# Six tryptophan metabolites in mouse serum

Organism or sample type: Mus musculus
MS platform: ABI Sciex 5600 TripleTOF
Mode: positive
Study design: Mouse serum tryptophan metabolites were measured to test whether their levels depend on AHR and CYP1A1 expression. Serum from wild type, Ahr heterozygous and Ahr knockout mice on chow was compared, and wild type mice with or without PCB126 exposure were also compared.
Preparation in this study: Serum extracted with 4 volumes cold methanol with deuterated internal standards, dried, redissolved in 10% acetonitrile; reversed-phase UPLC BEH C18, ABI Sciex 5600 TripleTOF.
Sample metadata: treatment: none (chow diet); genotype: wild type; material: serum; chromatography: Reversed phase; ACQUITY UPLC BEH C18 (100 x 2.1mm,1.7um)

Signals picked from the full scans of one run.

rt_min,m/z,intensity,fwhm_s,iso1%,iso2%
3.63,60.0442,1.4e2,31,-,-
3.63,195.9116,1.3e2,26,-,-
3.63,145.9295,1.1e2,41,-,-
3.67,137.0589,6.3e2,13,-,-
3.67,165.0540,5.4e2,16,-,-
3.67,97.9681,3.1e2,47,-,-
3.67,229.1536,3.0e2,16,-,-
3.67,115.0746,3.0e2,18,-,-
3.67,361.2379,2.5e2,23,-,-
3.67,56.0115,2.2e2,184,-,-
3.67,136.9211,9.3e1,67,-,-
3.67,162.1120,6.7e1,21,-,-
3.71,358.2015,3.3e2,73,-,-
3.76,272.1354,1.3e3,16,-,-
3.76,276.9749,4.4e2,16,-,-
3.76,72.0803,3.4e2,8,-,-
3.80,166.0861,5.4e2,10,-,-
3.80,127.0386,3.7e2,8,-,-
3.80,61.0394,2.3e2,251,-,-
3.80,164.9200,1.7e2,57,-,-
3.84,304.1511,1.1e3,13,-,-
3.84,195.1015,4.2e2,8,-,-
3.84,182.0811,4.0e2,10,-,-
3.84,68.9929,2.2e2,80,-,-
3.84,55.0073,2.0e2,41,-,-
3.84,639.3834,1.9e2,16,-,-
3.84,79.0209,1.5e2,57,-,-
3.84,177.0551,1.0e2,13,-,-
3.84,116.0705,9.8e1,23,-,-
3.89,395.0946,1.9e3,13,-,-
3.89,271.1155,1.8e3,18,-,-
3.89,213.1123,1.1e3,10,-,-
3.89,177.0911,4.0e2,13,-,-
3.89,197.0783,3.1e2,8,-,-
3.89,462.1907,2.5e2,13,-,-
3.89,436.3435,1.3e2,23,-,-
3.89,315.1566,8.6e1,13,-,-
3.89,129.0529,6.6e1,13,-,-
3.93,284.2068,2.6e3,10,-,-
3.93,199.0962,2.3e3,10,-,-
